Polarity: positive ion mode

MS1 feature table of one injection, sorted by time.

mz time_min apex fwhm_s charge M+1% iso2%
610.597 15.38 8.6e1 6 - - -
423.351 15.38 7.7e1 4 - - -
745.472 15.38 7.4e1 4 - - -
477.401 15.38 7.2e1 4 - - -
514.423 15.38 7.1e1 9 - - -
462.387 15.38 6.8e1 7 - - -
449.369 15.38 5.8e1 10 - - -
411.354 15.38 5.6e1 3 - - -
397.333 15.38 5.3e1 4 - - -
716.525 15.38 4.7e1 3 - - -
509.473 15.39 1.6e2 28 - - -
535.487 15.39 1.4e2 22 - - -
606.573 15.39 1.3e2 26 - - -
602.547 15.39 1.1e2 5 - - -
284.908 15.39 1.1e2 24 - - -
746.523 15.39 9.3e1 9 - - -
577.523 15.39 9.1e1 15 - - -
145.957 15.39 8.0e1 20 - - -
142.991 15.39 6.5e1 36 - - -
433.341 15.39 4.6e1 6 - - -
608.589 15.40 1.4e2 3 - - -
511.484 15.40 1.3e2 8 - - -
563.515 15.40 1.2e2 6 - - -
454.423 15.40 1.2e2 5 - - -
585.480 15.40 9.4e1 9 - - -
529.411 15.40 9.3e1 16 - - -
646.597 15.40 8.9e1 6 - - -
165.991 15.40 6.1e1 29 - - -
541.428 15.40 5.7e1 9 - - -
486.389 15.40 5.6e1 10 - - -
419.321 15.40 4.7e1 16 - - -
517.436 15.41 7.4e1 14 - - -
816.474 15.41 6.8e1 7 - - -
408.357 15.41 6.0e1 3 - - -
664.649 15.41 5.5e1 3 - - -
645.578 15.41 5.3e1 8 - - -
533.470 15.42 1.2e2 46 - - -
634.604 15.42 1.1e2 7 - - -
702.518 15.42 9.7e1 19 - - -
581.556 15.42 8.0e1 3 - - -
513.505 15.42 7.2e1 13 - - -
555.551 15.42 5.3e1 4 - - -
686.631 15.42 4.7e1 5 - - -
678.655 15.42 4.7e1 10 - - -
452.403 15.42 1.5e2 73 - - -
436.368 15.42 8.7e1 6 - - -
589.517 15.42 7.6e1 6 - - -
609.587 15.42 7.1e1 13 - - -
607.579 15.42 7.0e1 17 - - -
795.522 15.42 5.8e1 4 - - -
568.551 15.43 1.1e2 5 - - -
587.507 15.43 8.3e1 9 - - -
567.544 15.43 8.2e1 16 - - -
487.366 15.43 6.6e1 12 - - -
474.385 15.43 6.3e1 13 - - -
637.626 15.43 5.8e1 16 - - -
568.560 15.44 1.4e2 14 - - -
507.455 15.44 1.3e2 29 - - -
519.454 15.44 1.2e2 34 - - -
424.367 15.44 1.1e2 8 - - -
502.420 15.44 9.3e1 20 - - -
603.541 15.44 6.6e1 10 - - -
794.523 15.44 6.5e1 4 - - -
486.378 15.44 5.7e1 5 - - -
380.319 15.44 5.7e1 7 - - -
618.577 15.45 1.2e2 12 - - -
582.562 15.45 1.1e2 3 - - -
529.418 15.45 8.2e1 3 - - -
527.521 15.45 7.5e1 9 - - -
437.372 15.45 7.0e1 4 - - -
245.879 15.45 6.3e1 7 - - -
460.370 15.45 6.1e1 8 - - -
442.431 15.45 5.9e1 4 - - -
317.278 15.45 5.7e1 11 - - -
684.603 15.45 5.5e1 4 - - -
672.502 15.45 5.3e1 15 - - -
790.562 15.45 4.8e1 7 - - -
457.339 15.45 4.7e1 9 - - -
778.485 15.46 8.1e1 7 - - -
468.364 15.46 6.6e1 5 - - -
599.412 15.46 6.3e1 3 - - -
635.599 15.46 6.0e1 2 - - -
435.350 15.46 5.9e1 5 - - -
336.292 15.46 5.9e1 6 - - -
540.531 15.47 1.6e2 15 - - -
485.479 15.47 7.3e1 16 - - -
463.387 15.47 7.3e1 3 - - -
513.499 15.47 7.2e1 5 - - -
517.430 15.47 6.9e1 3 - - -
477.408 15.47 6.1e1 4 - - -
335.279 15.47 1.2e2 10 - - -
284.907 15.47 1.1e2 30 - - -
366.311 15.47 7.9e1 43 - - -
473.352 15.47 6.8e1 8 - - -
449.365 15.47 6.5e1 6 - - -
426.390 15.47 5.9e1 17 - - -
357.251 15.47 5.7e1 6 - - -
633.594 15.47 5.6e1 12 - - -
597.492 15.47 5.0e1 6 - - -
412.369 15.47 4.6e1 4 - - -
479.424 15.48 8.7e1 56 - - -
408.352 15.48 6.9e1 8 - - -
411.352 15.48 6.8e1 5 - - -
442.423 15.48 6.6e1 6 - - -
142.990 15.48 6.4e1 22 - - -
544.468 15.49 1.5e2 61 - - -
335.285 15.49 1.1e2 10 - - -
596.578 15.49 1.0e2 4 - - -
423.346 15.49 8.7e1 12 - - -
488.403 15.49 8.5e1 28 - - -
557.456 15.49 7.2e1 4 - - -
448.376 15.49 6.9e1 13 - - -
475.388 15.49 5.7e1 9 - - -
435.358 15.49 5.4e1 6 - - -
422.360 15.50 8.8e1 7 - - -
450.394 15.50 8.4e1 4 - - -
447.346 15.50 6.7e1 5 - - -
658.610 15.50 6.1e1 4 - - -
596.481 15.50 5.3e1 3 - - -
654.551 15.50 4.8e1 2 - - -
795.548 15.50 4.6e1 5 - - -
668.602 15.50 4.6e1 4 - - -
542.439 15.51 1.3e2 3 - - -
648.613 15.51 1.1e2 16 - - -
271.271 15.51 8.9e1 10 - - -
282.270 15.51 7.5e1 5 - - -
436.379 15.51 7.0e1 4 - - -
499.494 15.51 6.6e1 14 - - -
623.596 15.51 6.6e1 6 - - -
698.594 15.51 5.9e1 6 - - -
513.396 15.51 5.8e1 8 - - -
634.605 15.52 1.3e2 4 - - -
483.455 15.52 1.1e2 16 - - -
593.557 15.52 1.0e2 14 - - -
664.638 15.52 7.4e1 3 - - -
541.538 15.52 7.0e1 4 - - -
455.422 15.52 5.9e1 5 - - -
783.437 15.52 5.6e1 6 - - -
489.404 15.52 5.6e1 5 - - -
647.610 15.52 5.4e1 6 - - -
794.538 15.52 5.4e1 3 - - -
597.599 15.52 4.8e1 3 - - -
556.456 15.53 1.4e2 8 - - -
563.514 15.53 1.3e2 6 - - -
610.593 15.53 8.4e1 2 - - -
608.588 15.53 1.4e2 7 - - -
186.980 15.53 1.2e2 17 - - -
596.588 15.53 1.1e2 9 - - -
505.433 15.53 8.8e1 6 - - -
436.371 15.53 8.0e1 5 - - -
638.631 15.53 7.8e1 16 - - -
660.618 15.53 7.6e1 16 - - -
245.878 15.53 5.8e1 24 - - -
509.471 15.54 1.6e2 12 - - -
586.511 15.54 1.5e2 6 - - -
182.966 15.54 1.3e2 7 - - -
632.588 15.54 1.1e2 17 - - -
531.448 15.54 7.9e1 3 - - -
746.541 15.54 7.3e1 16 - - -
507.460 15.55 1.2e2 5 - - -
505.440 15.55 9.7e1 29 - - -
671.598 15.55 4.7e1 6 - - -
572.419 15.56 1.1e2 4 - - -
512.396 15.56 8.8e1 13 - - -
557.447 15.56 8.0e1 4 - - -
459.339 15.56 6.2e1 3 - - -
563.521 15.57 1.3e2 11 - - -
571.463 15.57 1.1e2 24 - - -
587.506 15.57 8.5e1 6 - - -
443.324 15.57 7.0e1 7 - - -
500.506 15.57 6.4e1 18 - - -
473.355 15.57 6.3e1 7 - - -
391.276 15.57 6.1e1 5 - - -
554.426 15.57 5.8e1 6 - - -
649.610 15.57 5.1e1 5 - - -
622.601 15.58 1.3e2 27 - - -
545.466 15.58 1.0e2 31 - - -
380.324 15.58 7.7e1 10 - - -
428.411 15.58 5.5e1 12 - - -
703.512 15.58 5.2e1 8 - - -
597.485 15.58 5.1e1 10 - - -
573.477 15.58 1.2e2 8 - - -
810.507 15.58 8.3e1 8 - - -
517.439 15.58 7.0e1 8 - - -
145.956 15.58 6.4e1 19 - - -
440.418 15.58 6.1e1 8 - - -
583.577 15.58 5.8e1 13 - - -
663.626 15.58 5.7e1 6 - - -
484.472 15.59 1.6e2 65 - - -
624.619 15.59 8.8e1 6 - - -
422.357 15.59 8.1e1 11 - - -
595.575 15.59 8.1e1 11 - - -
584.483 15.60 1.3e2 11 - - -
615.505 15.60 1.3e2 5 - - -
579.549 15.60 1.1e2 10 - - -
642.565 15.60 8.8e1 5 - - -
379.296 15.60 6.9e1 35 - - -
397.331 15.60 6.1e1 11 - - -
528.538 15.60 5.2e1 8 - - -
427.387 15.60 4.6e1 7 - - -
521.470 15.61 1.4e2 25 - - -
553.529 15.61 1.3e2 13 - - -
567.550 15.61 9.4e1 13 - - -
614.546 15.61 8.9e1 3 - - -
702.515 15.61 8.9e1 4 - - -
488.403 15.61 8.3e1 6 - - -
623.605 15.61 7.5e1 4 - - -
409.347 15.61 5.6e1 11 - - -
678.227 15.61 4.9e1 12 - - -
286.905 15.61 4.8e1 10 - - -
541.425 15.61 4.6e1 3 - - -
572.499 15.62 1.5e2 10 - - -
551.522 15.62 1.5e2 4 - - -
456.439 15.62 9.1e1 20 - - -
408.350 15.62 7.3e1 15 - - -
503.420 15.62 7.2e1 9 - - -
486.384 15.62 5.5e1 7 - - -
556.447 15.63 1.5e2 7 - - -
596.592 15.63 1.2e2 8 - - -
474.380 15.63 7.3e1 11 - - -
439.376 15.63 6.7e1 3 - - -
653.246 15.63 4.7e1 5 - - -
495.456 15.64 1.3e2 19 - - -
632.580 15.64 1.1e2 16 - - -
445.312 15.64 1.0e2 7 - - -
684.599 15.64 6.9e1 8 - - -
391.283 15.64 6.4e1 11 - - -
446.339 15.64 6.4e1 5 - - -
433.344 15.64 6.1e1 6 - - -
698.618 15.64 5.9e1 6 - - -
641.555 15.64 5.0e1 3 - - -
630.573 15.64 1.0e2 4 - - -
467.421 15.64 8.4e1 13 - - -
603.543 15.64 8.3e1 10 - - -
425.363 15.64 6.6e1 12 - - -
282.274 15.64 6.5e1 9 - - -
672.614 15.64 6.0e1 9 - - -
338.335 15.65 1.5e2 16 - - -
553.535 15.65 1.2e2 6 - - -
571.473 15.65 1.0e2 7 - - -
513.503 15.65 9.6e1 26 - - -
505.435 15.65 9.3e1 7 - - -
609.584 15.65 8.8e1 7 - - -
223.988 15.65 8.6e1 4 - - -
366.308 15.65 8.6e1 6 - - -
635.597 15.65 8.6e1 6 - - -
617.549 15.65 8.2e1 10 - - -
443.328 15.65 7.1e1 5 - - -
384.339 15.65 6.7e1 12 - - -
615.538 15.65 6.3e1 5 - - -
647.596 15.65 6.1e1 8 - - -
455.344 15.65 4.6e1 5 - - -
470.458 15.66 1.3e2 14 - - -
182.965 15.66 1.2e2 4 - - -
464.411 15.66 1.1e2 6 - - -
660.611 15.66 1.0e2 13 - - -
541.527 15.66 9.0e1 8 - - -
623.614 15.66 7.2e1 4 - - -
690.656 15.66 6.7e1 9 - - -
686.625 15.66 6.7e1 7 - - -
652.646 15.66 6.0e1 4 - - -
100.012 15.66 5.2e1 4 - - -
645.593 15.66 5.2e1 11 - - -
689.645 15.66 4.7e1 5 - - -
243.881 15.67 1.1e2 5 - - -
612.521 15.67 1.1e2 9 - - -
585.489 15.67 7.6e1 7 - - -
651.619 15.67 6.6e1 2 - - -
434.359 15.67 5.8e1 30 - - -
407.324 15.67 4.9e1 2 - - -
600.528 15.68 1.4e2 13 - - -
452.402 15.68 1.3e2 16 - - -
664.635 15.68 8.6e1 9 - - -
631.571 15.68 6.4e1 11 - - -
489.317 15.68 4.8e1 6 - - -
352.292 15.68 4.6e1 10 - - -
622.604 15.69 1.2e2 6 - - -
581.553 15.69 1.1e2 11 - - -
648.620 15.69 1.1e2 2 - - -
223.986 15.69 9.6e1 15 - - -
366.313 15.69 8.8e1 6 - - -
486.484 15.69 5.9e1 19 - - -
640.565 15.69 9.2e1 4 - - -
682.614 15.69 6.2e1 3 - - -
586.503 15.70 1.6e2 8 - - -
556.438 15.70 1.4e2 5 - - -
587.501 15.70 1.1e2 8 - - -
621.585 15.70 1.0e2 8 - - -
531.441 15.70 9.5e1 5 - - -
499.490 15.70 7.2e1 14 - - -
513.390 15.70 6.5e1 6 - - -
489.403 15.70 6.3e1 4 - - -
569.566 15.70 5.8e1 13 - - -
427.368 15.70 5.2e1 5 - - -
611.512 15.70 5.1e1 4 - - -
444.340 15.70 5.0e1 3 - - -
507.454 15.71 1.5e2 25 - - -
582.576 15.71 1.2e2 7 - - -
603.534 15.71 1.1e2 7 - - -
674.628 15.71 8.4e1 14 - - -
433.336 15.71 6.8e1 9 - - -
688.642 15.71 6.8e1 8 - - -
514.519 15.71 5.6e1 5 - - -
457.344 15.71 4.8e1 5 - - -
428.407 15.71 4.7e1 8 - - -
539.517 15.72 1.6e2 38 - - -
596.583 15.72 1.4e2 6 - - -
644.581 15.72 1.0e2 24 - - -
450.394 15.72 9.8e1 3 - - -
421.343 15.72 7.1e1 6 - - -
555.438 15.72 6.9e1 18 - - -
485.476 15.72 6.2e1 21 - - -
415.293 15.72 5.8e1 8 - - -
313.236 15.72 5.0e1 9 - - -
686.631 15.72 4.9e1 5 - - -
424.360 15.73 1.2e2 17 - - -
624.621 15.73 1.0e2 7 - - -
502.424 15.73 8.8e1 5 - - -
672.616 15.73 8.5e1 8 - - -
517.424 15.73 8.3e1 6 - - -
366.307 15.73 8.0e1 3 - - -
461.365 15.73 7.7e1 9 - - -
436.378 15.73 7.7e1 4 - - -
435.358 15.73 7.4e1 12 - - -
716.528 15.73 7.3e1 4 - - -
513.409 15.73 6.9e1 4 - - -
657.568 15.73 5.6e1 4 - - -
415.286 15.73 5.2e1 13 - - -
612.534 15.74 1.3e2 4 - - -
621.592 15.74 7.8e1 7 - - -
687.626 15.74 4.8e1 5 - - -
525.502 15.75 1.6e2 38 - - -
541.537 15.75 1.0e2 5 - - -
623.605 15.75 7.8e1 12 - - -
637.258 15.75 4.6e1 9 - - -
616.555 15.75 1.5e2 27 - - -
662.628 15.75 9.5e1 27 - - -
411.353 15.75 6.3e1 7 - - -
938.557 15.75 5.8e1 12 - - -
399.213 15.75 5.6e1 6 - - -
653.652 15.75 5.6e1 4 - - -
627.545 15.75 5.1e1 3 - - -
468.437 15.76 1.6e2 5 - - -
559.482 15.76 1.1e2 28 - - -
396.219 15.76 1.1e2 4 - - -
182.963 15.76 1.0e2 31 - - -
676.640 15.76 8.5e1 13 - - -
474.384 15.76 6.9e1 6 - - -
584.589 15.76 4.9e1 5 - - -
455.355 15.76 4.9e1 4 - - -
747.545 15.76 4.8e1 7 - - -
504.435 15.77 1.5e2 39 - - -
410.343 15.77 1.3e2 28 - - -
603.540 15.77 1.1e2 7 - - -
483.449 15.77 1.1e2 6 - - -
601.519 15.77 1.0e2 13 - - -
658.605 15.77 8.8e1 18 - - -
425.361 15.77 8.4e1 7 - - -
459.347 15.77 7.7e1 6 - - -
790.560 15.77 7.6e1 15 - - -
354.188 15.77 7.2e1 8 - - -
398.209 15.77 6.8e1 4 - - -
686.640 15.77 5.9e1 2 - - -
638.550 15.77 5.6e1 5 - - -
100.012 15.77 5.4e1 4 - - -
349.288 15.77 5.0e1 3 - - -
558.482 15.78 1.7e2 84 - - -
511.487 15.78 1.4e2 39 - - -
634.599 15.78 1.4e2 40 1 54 -
581.561 15.78 1.3e2 15 - - -
615.496 15.78 1.3e2 5 - - -
490.421 15.78 1.3e2 13 - - -
485.373 15.78 1.0e2 4 - - -
937.551 15.78 9.8e1 15 - - -
587.517 15.78 8.6e1 6 - - -
638.626 15.78 8.4e1 5 - - -
448.375 15.78 7.8e1 23 - - -
641.548 15.78 7.0e1 7 - - -
473.355 15.78 6.8e1 5 - - -
419.325 15.78 5.5e1 10 - - -
407.328 15.78 5.3e1 8 - - -
572.498 15.79 1.6e2 11 - - -
542.430 15.79 1.4e2 7 - - -
527.523 15.79 9.1e1 14 - - -
411.346 15.79 8.0e1 10 - - -
422.354 15.79 7.7e1 5 - - -
501.404 15.79 7.4e1 5 - - -
663.635 15.79 6.3e1 4 - - -
519.453 15.80 1.3e2 18 - - -
555.547 15.80 1.0e2 15 - - -
660.606 15.80 9.3e1 7 - - -
503.412 15.80 8.4e1 6 - - -
469.433 15.80 6.9e1 4 - - -
744.539 15.80 6.4e1 8 - - -
282.276 15.80 6.2e1 5 - - -
672.506 15.80 6.1e1 4 - - -
693.610 15.80 6.1e1 4 - - -
747.526 15.80 6.0e1 9 - - -
529.419 15.80 1.2e2 8 - - -
633.587 15.80 9.6e1 2 - - -
